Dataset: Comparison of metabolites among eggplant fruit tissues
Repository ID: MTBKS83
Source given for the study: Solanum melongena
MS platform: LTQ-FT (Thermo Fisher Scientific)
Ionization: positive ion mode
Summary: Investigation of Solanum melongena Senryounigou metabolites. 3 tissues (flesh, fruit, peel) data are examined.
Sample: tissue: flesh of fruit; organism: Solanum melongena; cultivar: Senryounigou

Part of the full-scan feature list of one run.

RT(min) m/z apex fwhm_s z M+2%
23.77 1104.704 6.9e2 16 - -
23.81 1123.512 6.9e2 29 - -
23.81 540.592 5.3e2 28 - -
23.86 1118.775 2.4e3 57 - -
23.86 811.375 9.1e2 24 - -
23.86 1132.707 5.9e2 24 - -
23.90 378.050 8.9e2 34 - -
23.90 304.648 7.7e2 39 - -
23.94 380.048 5.6e2 21 - -
24.03 565.229 1.9e3 10 - -
24.03 376.019 1.8e3 18 - -
24.08 626.280 8.1e2 31 - -
24.08 294.264 7.8e2 23 - -
24.08 1104.689 5.7e2 18 - -
24.12 266.233 1.8e3 49 - -
24.16 611.287 1.2e3 96 - -
24.16 559.353 8.4e2 44 - -
24.16 405.448 6.6e2 31 - -
24.20 1101.578 1.4e3 116 - -
24.20 377.041 1.4e3 57 - -
24.20 610.246 9.8e2 49 - -
24.20 405.454 7.5e2 26 - -
24.24 1123.703 1.9e3 28 - -
24.29 810.461 2.1e3 144 - -
24.29 379.044 6.9e2 31 - -
24.29 551.837 6.0e2 23 - -
24.33 634.301 1.2e3 15 - -
24.33 610.311 9.6e2 87 - -
24.33 1123.599 9.4e2 10 - -
24.33 810.483 7.5e2 70 - -
24.37 198.185 1.4e3 34 - -
24.37 607.266 5.5e2 23 - -
24.41 469.341 4.9e2 38 - -
24.46 378.016 2.2e3 33 - -
24.46 1124.600 7.1e2 39 - -
24.46 540.592 5.4e2 21 - -
24.50 1118.854 1.3e3 200 - -
24.50 811.463 1.1e3 57 - -
24.50 189.015 6.9e2 28 - -
24.50 1124.511 5.9e2 21 - -
24.54 1103.540 6.0e2 15 - -
24.59 392.288 8.3e2 71 - -
24.59 391.274 6.4e2 18 - -
24.63 1030.393 1.9e3 18 - -
24.63 1102.787 1.7e3 131 1 -
24.63 380.017 5.1e2 21 - -
24.67 1102.825 8.6e2 122 - -
24.72 810.896 1.6e3 135 - -
24.72 1134.749 8.1e2 23 - -
24.72 625.250 6.9e2 92 - -
24.76 1119.696 2.4e3 87 - -
24.76 405.203 7.8e2 66 - -
24.76 1013.300 6.5e2 15 - -
24.80 376.019 2.3e3 41 - -
24.80 610.259 1.5e3 203 - -
24.80 1104.710 1.4e3 66 - -
24.80 198.185 1.2e3 38 - -
24.80 266.226 7.9e2 28 - -
24.84 224.185 1.9e3 15 - -
24.84 559.353 1.0e3 420 - -
24.89 378.016 1.9e3 28 - -
24.89 391.291 7.2e2 18 - -
24.93 551.352 2.6e3 77 1 -
24.93 376.032 1.7e3 77 - -
24.93 1033.415 1.6e3 15 - -
24.93 376.053 1.1e3 88 - -
24.97 1119.558 9.4e2 43 - -
25.01 541.281 2.1e3 15 - -
25.01 609.321 1.0e3 25 - -
25.01 235.189 6.8e2 20 - -
25.05 405.454 8.3e2 12 - -
25.05 1119.630 7.5e2 20 - -
25.05 810.483 7.1e2 43 - -
25.05 1123.555 5.9e2 33 - -
25.05 379.045 5.4e2 17 - -
25.05 117.589 5.2e2 33 - -
25.10 810.393 1.8e3 185 - -
25.10 810.504 7.3e2 43 - -
25.10 551.330 7.1e2 17 - -
25.13 266.235 1.1e3 51 - -
25.26 236.188 6.2e2 28 - -
25.26 235.170 4.4e2 15 - -
25.30 870.435 1.9e3 10 - -
25.30 1123.511 9.8e2 40 - -
25.30 1123.733 7.6e2 31 - -
25.30 811.395 6.5e2 40 - -
25.35 198.185 1.1e3 33 - -
25.35 189.015 6.8e2 56 - -
25.39 626.279 9.0e2 16 - -
25.39 610.246 8.9e2 16 - -
25.39 391.291 8.4e2 95 - -
25.39 540.927 6.4e2 28 - -
25.43 1124.705 1.5e3 33 - -
25.43 1015.312 1.2e3 26 1 -
25.43 189.011 8.5e2 18 - -
25.48 378.016 1.9e3 38 - -
25.48 377.041 1.8e3 66 - -
25.48 1017.402 1.0e3 28 - -
25.48 1015.455 8.7e2 51 - -
25.48 550.829 6.8e2 21 - -
25.52 294.264 6.3e2 13 - -
25.56 573.354 2.5e3 10 - -
25.61 540.593 8.1e2 90 - -
25.65 188.018 9.9e2 118 - -
25.65 405.448 8.2e2 43 - -
25.65 266.227 6.9e2 36 - -
25.65 1101.865 5.8e2 33 - -
25.69 377.041 1.7e3 15 - -
25.69 189.015 6.3e2 16 - -
25.73 376.015 6.6e2 18 - -
25.78 266.232 2.2e3 72 - -
25.78 609.267 2.1e3 121 - -
25.78 1123.704 2.1e3 11 - -
25.82 376.019 2.1e3 61 - -
25.82 379.044 9.0e2 44 - -
25.82 1119.600 8.6e2 34 - -
25.82 810.483 4.3e2 13 - -
25.87 405.197 1.1e3 79 - -
25.87 1140.704 8.5e2 77 - -
25.91 1124.709 1.5e3 26 - -
25.91 575.346 1.2e3 26 - -
25.91 1103.751 1.1e3 57 - -
25.91 117.589 8.7e2 21 - -
25.91 266.224 6.3e2 26 - -
25.95 811.393 8.8e2 33 - -
25.95 1124.515 5.9e2 31 - -
25.95 235.169 5.7e2 23 - -
26.00 1119.777 1.8e3 22 - -
26.00 1139.567 9.0e2 44 - -
26.00 1124.780 8.0e2 59 - -
26.04 378.016 2.0e3 15 - -
26.04 1101.823 1.2e3 185 - -
26.04 1120.819 6.1e2 36 - -
26.08 235.177 2.0e3 41 - -
26.08 811.444 1.5e3 61 - -
26.08 470.357 1.3e3 56 - -
26.08 198.185 1.3e3 56 - -
26.08 610.248 8.1e2 25 - -
26.12 224.186 1.5e3 31 - -
26.12 405.455 6.0e2 12 - -
26.12 1140.616 5.6e2 46 - -
26.16 378.016 2.1e3 49 - -
26.16 382.029 1.2e3 27 - -
26.16 1123.733 1.2e3 25 - -
26.16 1123.511 7.9e2 51 - -
26.16 810.985 7.3e2 75 - -
26.16 625.291 5.4e2 31 - -
26.20 304.634 1.8e3 361 - -
26.20 405.197 1.0e3 64 - -
26.20 1123.552 8.3e2 38 - -
26.20 1103.618 8.1e2 30 - -
26.28 1120.778 7.4e2 46 - -
26.32 1101.614 1.9e3 752 1 -
26.32 626.280 1.2e3 57 - -
26.32 1102.539 1.1e3 223 - -
26.32 377.046 5.7e2 43 - -
26.32 235.189 5.2e2 16 - -
26.32 198.181 4.9e2 16 - -
26.37 611.288 1.5e3 104 - -
26.37 1123.774 1.1e3 168 - -
26.37 188.018 9.2e2 81 - -
26.41 559.338 2.1e3 24 - -
26.41 376.032 1.5e3 129 - -
26.41 810.851 1.2e3 117 - -
26.41 1140.565 6.3e2 48 - -
26.46 811.377 1.2e3 16 - -
26.46 810.481 8.1e2 51 - -
26.50 376.044 2.3e3 660 - -
26.50 1017.394 2.2e3 21 1 -
26.50 1124.598 8.8e2 54 - -
26.50 1140.748 5.6e2 36 - -
26.55 1034.425 2.0e3 18 1 -
26.55 378.045 1.7e3 206 - -
26.55 609.320 1.1e3 44 - -
26.55 1119.599 6.8e2 14 - -
26.59 1124.710 1.5e3 16 - -
26.64 378.050 9.5e2 87 - -
26.64 1118.867 9.1e2 20 1 -
26.64 1124.734 8.9e2 92 - -
26.64 189.015 8.2e2 41 - -
26.64 811.330 6.0e2 51 - -
26.68 552.330 1.2e3 33 - -
26.71 1140.617 9.3e2 93 - -
26.71 379.046 9.1e2 71 - -
26.71 1123.552 8.9e2 48 - -
26.76 376.019 2.0e3 26 - -
26.76 810.392 1.9e3 28 - -
26.76 1494.499 1.1e3 29 - -
26.76 391.275 8.2e2 61 - -
26.76 625.262 6.1e2 26 - -
26.80 380.038 2.0e3 620 - -
26.80 405.448 8.9e2 51 - -
26.80 266.227 6.3e2 34 - -
26.80 266.236 4.8e2 18 - -
26.89 645.292 2.0e3 16 - -
26.89 377.041 1.8e3 63 - -
26.89 810.349 1.5e3 161 - -
26.89 1119.646 1.2e3 101 - -
26.89 608.775 9.4e2 20 - -
26.89 663.310 7.1e2 30 - -
26.89 625.291 6.1e2 35 - -
26.93 559.338 1.9e3 18 - -
26.93 198.185 1.2e3 46 - -
26.93 377.032 8.3e2 124 - -
26.93 304.624 5.2e2 22 - -
26.97 794.459 1.3e3 51 - -
26.97 612.208 9.5e2 13 - -
27.02 1103.545 6.2e2 17 - -
27.02 609.207 5.1e2 31 - -
27.06 541.281 1.9e3 36 - -
27.06 524.262 1.9e3 12 - -
27.06 811.464 8.7e2 128 - -
27.06 1140.747 6.0e2 22 - -
27.10 378.057 8.6e2 44 - -
27.10 811.353 6.3e2 63 - -
27.14 376.019 2.0e3 51 - -
27.14 304.648 8.2e2 35 - -
27.14 552.355 7.4e2 30 - -
27.14 482.295 6.2e2 17 - -
27.18 391.284 2.8e3 103 - -
27.18 381.036 1.7e3 88 - -
27.18 189.015 8.7e2 12 - -
27.18 1134.750 8.4e2 22 - -
27.22 378.016 2.1e3 27 - -
27.22 1118.848 1.1e3 35 - -
27.22 522.337 1.0e3 49 - -
27.22 309.998 7.7e2 31 - -
27.22 1124.556 4.8e2 25 - -
27.26 470.358 1.0e3 31 - -
27.26 267.236 1.0e3 35 - -
27.30 1119.658 1.0e3 21 - -
27.30 522.345 6.7e2 14 - -
27.30 391.295 5.5e2 12 - -
27.34 680.328 2.4e3 17 - -
27.34 561.354 1.8e3 24 - -
27.34 198.185 1.3e3 26 - -
27.34 379.029 7.7e2 83 - -
27.38 1139.701 1.3e3 66 - -
27.38 382.029 1.2e3 61 - -
27.42 378.016 2.1e3 19 - -
27.42 188.013 5.8e2 19 - -
27.46 522.363 1.1e3 40 - -
27.49 810.394 1.8e3 59 - -
27.49 625.250 5.5e2 17 - -
27.54 249.208 1.2e3 17 - -
27.54 376.013 8.8e2 26 - -
27.58 552.330 2.6e3 10 - -
27.58 1124.708 1.7e3 24 - -
27.58 380.022 1.1e3 52 - -
27.58 224.186 9.6e2 33 - -
27.58 391.291 8.9e2 14 - -
27.58 1124.739 7.9e2 28 - -
27.58 188.018 7.8e2 31 - -
27.62 308.001 1.2e3 19 - -
27.62 637.322 1.0e3 16 - -
27.62 1121.734 9.8e2 112 - -
27.62 1132.705 9.4e2 31 - -
27.62 377.045 8.7e2 33 - -
27.62 236.180 8.5e2 56 - -
27.62 1103.643 6.2e2 14 - -
27.65 810.850 1.3e3 14 - -
27.65 1123.593 1.0e3 183 - -
27.65 1123.555 9.6e2 30 - -
27.69 566.309 2.3e3 11 - -
27.69 469.340 8.4e2 16 - -
27.69 469.364 7.2e2 23 - -
27.69 1103.753 7.1e2 49 - -
27.73 497.326 2.0e3 69 - -
27.73 447.250 9.6e2 45 - -
27.73 379.030 8.5e2 38 - -
27.73 496.374 8.0e2 47 - -
27.77 266.232 2.4e3 37 - -
27.77 376.019 2.0e3 9 - -
27.77 304.641 1.9e3 42 - -
27.77 796.475 1.6e3 18 - -
27.77 405.197 1.1e3 67 - -
27.77 248.161 7.8e2 33 - -
27.80 378.016 1.9e3 31 - -
27.80 610.310 1.2e3 43 - -
27.80 665.259 7.7e2 9 - -
27.80 497.318 6.9e2 14 - -
27.80 610.247 6.8e2 65 - -
27.84 1118.640 2.1e3 244 1 -
27.84 665.348 1.5e3 16 - -
27.84 1134.750 1.2e3 14 - -
27.84 1139.740 1.1e3 105 - -
27.84 1118.598 1.0e3 52 - -
27.84 666.339 8.6e2 28 - -
27.84 497.310 8.4e2 71 - -
27.84 811.329 5.4e2 25 - -
27.88 496.358 2.1e3 64 - -
27.88 665.288 1.9e3 19 - -
27.88 496.365 1.3e3 43 - -
27.88 188.017 1.2e3 123 - -
27.88 189.015 8.5e2 10 - -
27.88 1139.574 7.7e2 27 - -
27.92 1119.779 1.9e3 42 - -
27.92 248.166 1.2e3 67 - -
27.92 1123.511 8.4e2 30 - -
27.96 236.184 2.0e3 45 - -
27.96 1147.760 1.9e3 22 - -
28.04 1140.575 1.0e3 15 - -
28.04 810.983 9.8e2 27 - -
28.04 1124.512 7.6e2 81 - -
28.04 1103.553 7.3e2 17 - -
28.04 379.045 6.4e2 36 - -
28.08 497.352 1.9e3 78 - -
28.08 470.357 1.4e3 73 - -
28.08 378.050 8.4e2 28 - -
28.08 1120.821 7.3e2 20 - -
28.08 248.671 6.7e2 41 - -
28.12 376.019 2.3e3 31 - -
28.12 810.962 1.6e3 143 2 -
28.12 498.345 1.2e3 45 - -
28.12 1118.854 1.2e3 52 - -
28.16 561.353 2.7e3 15 1 -
28.16 526.279 1.6e3 22 - -
28.16 1132.705 9.5e2 49 - -
28.16 248.668 6.9e2 17 - -
28.16 1140.706 6.7e2 32 - -
28.21 324.207 8.7e2 48 - -
28.25 378.016 1.9e3 16 - -
28.29 810.327 1.4e3 187 - -
28.29 482.309 1.1e3 122 - -
28.29 308.001 8.7e2 31 - -
28.33 405.197 1.1e3 81 - -
28.33 469.341 8.4e2 32 - -
28.33 482.342 7.4e2 77 - -
28.33 236.180 6.5e2 60 - -
28.33 665.349 6.2e2 32 - -
28.37 1102.748 1.8e3 437 1 -
28.37 483.327 1.3e3 76 - -
28.37 1119.601 9.7e2 20 - -
28.37 540.593 7.7e2 60 - -
28.37 1119.557 7.7e2 75 - -
28.40 637.323 2.6e3 22 - -
28.40 551.854 2.0e3 80 - -
28.40 671.328 1.5e3 9 - -
28.40 1102.825 9.5e2 41 - -
28.44 391.289 1.3e3 12 - -
28.44 1133.703 7.7e2 17 - -
28.48 266.232 2.0e3 31 - -
28.48 1120.698 1.1e3 27 - -
28.48 811.332 5.8e2 15 - -
28.52 496.350 1.8e3 15 - -
28.52 377.028 4.7e2 17 - -
28.56 381.036 2.0e3 125 - -
28.56 382.030 1.0e3 32 - -
28.56 483.310 6.0e2 28 - -
28.61 249.206 2.0e3 108 - -
28.61 482.331 1.9e3 7 - -
28.61 565.229 1.5e3 17 - -
28.69 1123.703 2.8e3 63 - -
28.69 378.050 1.1e3 38 - -
28.69 1121.731 9.9e2 41 - -
28.69 391.291 8.5e2 15 - -
28.69 189.015 6.7e2 18 - -
28.69 625.291 5.8e2 26 - -
28.73 378.016 2.0e3 38 - -
28.73 1104.709 1.5e3 74 - -
28.73 496.329 1.2e3 10 - -
28.73 1123.731 1.2e3 59 - -
28.73 224.186 8.9e2 27 - -
28.73 379.030 8.5e2 53 - -
28.73 378.056 8.1e2 64 - -
28.77 391.284 2.5e3 36 - -
28.77 235.185 1.7e3 25 - -
28.77 1120.695 9.9e2 18 - -
28.77 610.269 8.3e2 32 - -
28.77 117.589 7.6e2 22 - -
28.77 1120.790 6.7e2 18 - -
28.77 540.625 5.3e2 28 - -
28.81 540.931 6.5e2 35 - -
28.86 1133.795 6.8e2 49 - -
28.90 811.920 2.9e3 191 - -
28.90 580.333 2.5e3 10 - -
28.90 1140.703 7.8e2 29 - -
28.94 1119.695 2.6e3 88 - -
28.94 810.894 1.3e3 49 - -
28.94 680.328 1.2e3 23 - -
28.94 1140.616 9.7e2 40 - -
28.94 568.338 9.1e2 18 - -
28.94 379.044 9.0e2 23 - -
28.94 1119.602 7.6e2 102 - -
28.94 117.589 6.5e2 39 - -
28.99 1123.775 1.1e3 124 - -
28.99 1124.599 9.0e2 91 - -
28.99 304.647 7.7e2 39 - -
29.03 1494.482 1.5e3 13 - -
29.03 198.185 1.3e3 44 - -
29.03 188.018 8.9e2 29 - -
29.03 568.314 8.7e2 21 - -
29.07 377.029 6.3e2 15 - -
29.12 376.019 2.1e3 51 - -
29.12 117.589 6.1e2 16 - -
29.16 1118.852 1.2e3 70 - -
29.16 379.045 9.4e2 28 - -
29.16 1102.581 9.2e2 121 - -
29.16 267.236 8.0e2 44 - -
29.20 534.320 2.7e3 10 - -
